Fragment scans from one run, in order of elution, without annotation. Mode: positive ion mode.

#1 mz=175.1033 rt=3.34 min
58.9997:13 86.9980:6 89.0178:5 103.0340:100 105.0283:11 131.0460:6 133.0658:6 141.9976:6 145.0550:5

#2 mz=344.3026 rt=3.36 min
88.0314:39 95.0428:8 105.0298:11 106.0463:27 107.0458:8 109.0610:10 121.0640:6 123.0779:6 149.0998:7 169.1110:6 223.0527:18 260.9950:16 283.2456:100 284.2477:14

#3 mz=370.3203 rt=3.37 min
70.0165:8 83.0398:5 88.0316:56 95.0426:6 106.0458:41 107.0463:5 121.0634:7 123.0426:5 149.0999:4 283.2448:14 309.2634:100 310.2679:27 370.3205:12

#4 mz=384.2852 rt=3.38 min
95.0434:22 103.0344:51 106.0442:18 109.0607:50 121.0633:31 123.0424:27 135.0816:18 137.0609:27 149.1003:18 161.1014:27 253.0845:100 254.0879:31 309.2640:24 319.1371:27

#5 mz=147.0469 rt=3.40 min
64.9875:8 76.9919:7 91.0100:100 92.0152:11 103.0137:26 104.0204:25 105.0035:11 115.0144:27 116.0225:6 117.0310:26 119.0471:54 120.0524:11 121.9273:9 123.9279:7

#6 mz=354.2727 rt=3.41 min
87.0001:24 95.0427:12 103.0341:100 107.0439:20 109.0613:31 119.0473:13 121.0630:22 123.0434:29 123.0785:15 135.0819:16 137.0614:24 149.0990:24 163.1018:14 324.3114:42

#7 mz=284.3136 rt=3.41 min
201.0125:4 213.0128:4 228.0012:6 229.0086:19 229.0486:3 241.0100:14 242.0174:6 255.0267:4 256.0347:15 257.0428:42 258.0479:6 269.0432:4 270.0531:4 284.3137:100

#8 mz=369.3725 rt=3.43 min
324.3120:100 325.3150:23 369.3732:11

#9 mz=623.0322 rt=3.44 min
289.9269:4 331.9402:8 351.9471:6 393.9600:14 413.9661:9 415.9635:12 455.9797:12 475.9878:16 477.9841:29 540.0033:82 541.0062:9 558.0145:26 621.4176:9 623.0318:100

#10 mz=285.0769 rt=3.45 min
107.0445:8 213.0125:44 228.0020:16 229.0096:45 241.0098:60 241.0452:92 242.0166:16 242.0501:22 255.0259:10 256.0350:44 257.0424:100 258.0453:20 283.0615:27 285.0768:83

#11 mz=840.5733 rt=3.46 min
89.0155:44 121.0268:15 131.0340:17 133.0503:100 165.0603:18 175.0670:16 177.0829:49 233.1681:63 277.1982:90 278.2014:17 316.2698:24 321.2277:17 823.5477:20 840.5724:72

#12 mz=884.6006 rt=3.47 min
89.0157:39 131.0347:16 133.0502:100 147.0467:19 165.0599:20 175.0677:18 177.0831:56 233.1669:72 277.1978:93 278.2021:19 316.2697:60 321.2264:17 867.5734:18 884.6006:65

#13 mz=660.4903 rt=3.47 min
85.0558:8 89.0159:54 106.0455:11 121.0257:15 133.0500:100 147.0477:17 165.0598:24 177.0833:45 221.1137:12 233.1682:49 277.1982:62 316.2703:39 317.2734:13 647.4382:21

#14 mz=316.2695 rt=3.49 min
70.0163:9 85.0553:4 88.0314:38 95.0423:5 106.0457:100 107.0488:5 254.2271:39 255.2120:50 256.2151:8 298.2575:17

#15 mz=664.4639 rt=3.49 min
89.0155:46 121.0266:18 133.0502:75 147.0465:24 165.0601:32 177.0831:25 209.0937:12 233.1673:72 234.1713:13 277.1978:100 278.2017:19 321.2287:13 647.4357:15 664.4657:24

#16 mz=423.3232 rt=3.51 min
89.0151:42 107.0462:36 121.0265:100 121.0625:46 123.0431:55 123.0798:50 133.0491:34 147.0466:40 148.9918:51 149.0981:34 165.0602:49 233.1675:63 420.2344:38 421.2358:40

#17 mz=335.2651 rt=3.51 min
83.0410:17 86.9998:14 89.0150:19 103.0341:100 107.0438:15 109.0605:27 119.0457:23 121.0627:25 123.0420:30 133.0653:16 135.0822:17 145.0683:22 151.0786:13 161.0665:14

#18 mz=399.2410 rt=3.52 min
83.0402:9 98.9422:51 101.0547:25 116.9556:5 124.9622:23 142.9764:45 199.0468:100 200.0496:7 243.0785:5 299.1457:20

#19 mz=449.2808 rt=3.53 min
107.0450:11 109.0267:8 111.0422:8 111.0762:7 119.0484:15 121.0621:16 123.0429:25 133.0635:8 135.0452:7 149.0995:10 159.0842:9 177.0972:9 446.3097:18 449.2809:100

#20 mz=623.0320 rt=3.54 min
331.9402:8 351.9467:8 353.9422:4 393.9605:18 413.9667:11 415.9633:11 455.9816:14 475.9878:16 477.9828:33 540.0026:78 541.0045:10 558.0135:27 621.4152:4 623.0312:100

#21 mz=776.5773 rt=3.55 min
85.0560:8 87.0003:8 89.0152:44 117.0519:10 131.0348:8 133.0502:100 134.0525:11 177.0833:55 178.0865:7 221.1143:13 227.1769:14 591.3577:12 759.5477:11 776.5781:41

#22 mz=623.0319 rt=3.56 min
289.9251:5 331.9397:9 351.9471:5 393.9604:17 413.9676:10 415.9639:11 455.9802:16 475.9880:17 477.9835:33 540.0033:84 541.0046:10 558.0140:28 621.4122:6 623.0314:100

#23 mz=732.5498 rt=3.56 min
89.0155:43 99.0749:7 113.0926:7 133.0502:100 134.0547:7 177.0832:50 178.0863:6 221.1141:15 227.1775:10 265.1449:8 301.2606:8 547.3288:14 715.5251:11 732.5486:28

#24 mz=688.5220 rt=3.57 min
85.0564:7 89.0154:46 117.0524:6 133.0502:100 134.0532:8 177.0828:44 221.1147:14 227.1776:7 257.2282:6 301.2564:6 503.3009:14 671.4927:12 672.4998:5 688.5212:23

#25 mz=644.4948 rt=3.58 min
85.0562:7 86.9993:6 89.0156:55 133.0502:100 134.0533:10 177.0832:47 213.1979:5 221.1152:12 301.2574:5 333.1749:7 377.2024:5 459.2740:16 627.4689:13 644.4922:13

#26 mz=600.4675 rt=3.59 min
85.0562:8 87.0000:5 89.0156:50 133.0502:100 134.0542:6 177.0833:42 221.1154:9 227.1772:11 283.1582:5 415.2460:18 416.2502:5 583.4421:13 584.4466:5 600.4671:8

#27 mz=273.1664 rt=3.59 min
129.0337:7 157.0692:19 185.0676:10 197.1063:10 211.0869:17 212.1307:18 225.1047:28 226.1111:40 227.1171:6 227.1578:9 240.1300:38 255.1539:100 256.1573:18 273.1662:22

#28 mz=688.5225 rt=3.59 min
85.0556:10 89.0162:52 117.0532:13 133.0499:100 134.0549:12 145.0886:9 151.0778:9 169.1649:8 177.0840:54 195.1124:11 221.1134:15 503.2997:8 671.5001:15 688.5198:20

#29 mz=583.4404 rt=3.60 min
71.0360:6 85.0558:10 86.9994:9 89.0154:77 90.0179:6 117.0522:7 123.0433:7 133.0502:100 134.0542:7 155.0750:7 177.0826:34 221.1156:8 503.3532:11 581.3641:8

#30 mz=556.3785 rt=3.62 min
85.0566:10 86.9997:9 89.0155:74 102.0261:14 124.0440:12 133.0501:100 134.0549:10 144.0432:8 177.0835:56 221.1141:14 283.1565:9 333.1747:10 539.4139:11 553.3546:9

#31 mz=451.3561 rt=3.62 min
85.0564:15 89.0156:100 107.0455:9 109.0606:21 121.0636:17 123.0428:23 123.0798:10 124.0430:12 133.0504:74 137.0595:9 139.0395:10 147.0853:13 177.0843:15 283.1602:9

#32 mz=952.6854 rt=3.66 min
89.0154:71 113.0933:7 117.0534:20 123.0416:7 133.0506:100 161.0882:10 169.1665:15 175.0671:8 177.0832:35 213.1933:9 257.2284:19 301.2591:8 302.2623:7 952.6899:28

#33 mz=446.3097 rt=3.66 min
72.9804:25 80.0084:16 85.0557:9 89.0159:100 102.0258:16 113.0219:12 133.0502:94 134.0535:10 177.0827:27 201.0615:11 271.2265:11 280.2117:32 431.3050:8 443.3270:24

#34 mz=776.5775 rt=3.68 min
85.0564:10 89.0157:56 113.0930:7 117.0524:8 133.0502:100 169.1654:12 175.0681:8 177.0829:42 213.1974:12 221.1157:9 257.2282:15 301.2604:9 759.5508:8 776.5776:19

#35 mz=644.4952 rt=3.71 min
85.0559:10 89.0153:67 99.0748:6 117.0524:6 133.0500:100 169.1650:12 177.0831:51 178.0865:6 213.1981:13 221.1143:9 257.2287:18 301.2563:10 627.4642:8 644.4962:10

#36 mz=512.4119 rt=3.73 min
71.0366:5 85.0563:21 89.0157:80 107.0300:5 117.0527:5 133.0504:100 134.0536:8 169.1648:14 177.0833:35 213.1960:6 221.1138:4 257.2284:6 327.1875:10 495.3827:9

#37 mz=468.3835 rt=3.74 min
71.0368:9 85.0564:19 89.0158:100 97.0604:6 133.0502:94 169.1637:7 177.0829:31 195.0962:4 213.1968:7 239.1279:8 257.2288:8 283.1583:18 451.3558:8 452.3629:5

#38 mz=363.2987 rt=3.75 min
71.0369:16 85.0561:20 89.0158:100 107.0298:6 133.0507:33 151.0645:8 177.0829:7 195.0959:13

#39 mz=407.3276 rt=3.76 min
85.0560:21 89.0145:86 109.0626:19 121.0644:9 123.0419:14 123.0785:9 133.0514:64 137.0608:13 148.9901:100 149.9930:9 153.0579:15 177.0823:18 189.1364:11 195.0961:10

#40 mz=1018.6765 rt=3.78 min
87.0002:23 89.0153:34 91.0107:14 131.0349:14 133.0496:82 175.0676:16 177.0824:36 219.1497:24 233.1642:17 237.1052:19 277.1996:25 323.2224:14 367.2495:25 1018.6769:100

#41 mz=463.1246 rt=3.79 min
89.0158:17 133.0506:23 167.0255:12 223.0399:53 224.0418:12 225.0197:80 226.0206:16 281.0318:8 283.1580:9 284.9921:14 299.0457:100 300.0461:29 301.0434:11 355.0577:10

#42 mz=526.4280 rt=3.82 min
85.0553:11 89.0153:71 109.0614:6 123.0444:8 133.0502:100 134.0523:7 177.0832:46 183.1825:6 221.1145:9 283.1566:6 327.1863:32 328.1943:11 509.3980:8 523.5994:9

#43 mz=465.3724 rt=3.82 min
89.0157:100 109.0626:8 133.0502:94 134.0564:9 137.0605:6 177.0830:32 195.0972:6 223.0412:12 225.0204:33 255.2122:29 283.1565:12 299.0451:30 300.0490:11 385.2810:12

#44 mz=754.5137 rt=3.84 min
86.9998:20 89.0157:38 91.0106:22 105.0289:19 133.0294:15 133.0503:76 177.0832:35 211.0872:23 219.1504:38 233.1673:15 237.1059:24 255.1181:28 367.2514:33 754.5138:100

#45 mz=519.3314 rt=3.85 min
89.0157:14 121.0631:13 133.0490:15 149.0629:27 177.0633:17 177.0813:12 181.0934:6 209.0923:9 227.1778:5 377.2036:5 443.2904:7 487.3044:5 517.3670:100

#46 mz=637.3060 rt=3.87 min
147.0834:6 239.0255:4 337.0099:29 393.0764:35 394.0804:6 469.1115:8 525.1765:39 526.1802:11 581.2415:100 582.2448:33 583.2476:7 637.3057:28

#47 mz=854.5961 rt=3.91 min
853.5922:100 854.5956:49

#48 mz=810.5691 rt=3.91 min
809.5644:100 810.5677:45

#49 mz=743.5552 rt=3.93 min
88.0315:6 89.0154:7 106.0457:34 133.0501:9 177.0835:6 297.2235:10 311.2780:6 372.3364:100 373.3397:24 394.3194:6

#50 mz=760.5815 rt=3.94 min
87.0000:11 89.0155:45 117.0529:18 133.0502:100 134.0542:8 135.0666:7 177.0833:41 197.2013:13 285.2594:20 297.2241:10 329.2933:12 372.3416:9 743.5606:15 760.5867:14

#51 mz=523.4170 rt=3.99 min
85.0561:16 89.0154:100 133.0498:68 149.0111:10 167.0257:36 177.0830:23 227.1760:18 270.2246:13 283.2462:25 299.0456:36 300.0450:28 301.0453:30 302.0447:11 346.9624:17

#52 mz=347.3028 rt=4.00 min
71.0364:14 83.0409:6 85.0565:21 89.0154:100 90.0220:5 107.0310:9 133.0499:19 151.0634:28

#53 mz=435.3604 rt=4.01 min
71.0356:11 85.0561:12 89.0156:60 93.0257:8 95.0439:6 107.0475:9 119.0469:7 121.0637:13 123.0428:7 133.0501:39 177.0830:10 297.2239:100 298.2264:10 341.2535:17

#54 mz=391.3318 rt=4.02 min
71.0371:8 85.0563:29 89.0158:100 107.0293:8 123.0447:10 133.0502:64 148.9905:8 151.0627:19 155.0540:7 195.0964:15 196.1008:7 225.0178:13 297.2236:31 389.2421:10

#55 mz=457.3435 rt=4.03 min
71.0370:1 85.0567:1 89.0160:7 107.0299:1 133.0495:5 151.0634:15 152.0682:1 169.1651:1 257.2257:1 319.2700:6 455.3317:2 457.3438:100

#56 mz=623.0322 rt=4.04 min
289.9255:5 331.9400:7 351.9482:6 393.9606:16 413.9674:10 415.9646:10 455.9814:14 457.9772:4 475.9886:16 477.9836:28 540.0024:80 541.0067:9 558.0141:26 623.0319:100

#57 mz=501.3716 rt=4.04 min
89.0159:1 119.0484:1 133.0502:1 151.0641:2 297.2234:3 319.2704:2 341.2526:6 342.2553:1 499.3563:21 501.3715:100

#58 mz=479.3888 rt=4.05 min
89.0156:6 283.2449:26 284.2492:6 341.2531:100 342.2573:17

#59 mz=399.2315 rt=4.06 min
71.0380:12 85.0562:18 89.0155:98 90.0199:6 97.0583:5 106.9851:6 107.0303:7 124.9522:17 133.0499:38 151.0184:6 151.0635:100 152.0675:5 319.2702:15 397.3181:4

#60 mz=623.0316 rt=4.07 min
89.0157:6 133.0503:9 177.0832:6 331.9400:8 393.9609:17 413.9677:10 415.9644:11 455.9799:15 475.9891:17 477.9839:32 540.0026:86 541.0056:10 558.0153:27 623.0320:100

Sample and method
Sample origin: Pseudo-nitzschia multistriata
Acquired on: impact HD
Material: culture supernatant (exometabolome)
Extract: methanol; C18 solid phase extraction
Data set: Pseudo-nitzschia multistriata
Keywords: Pseudo-nitzschia, Natural Products, Endometabolome, Exometabolome
MassIVE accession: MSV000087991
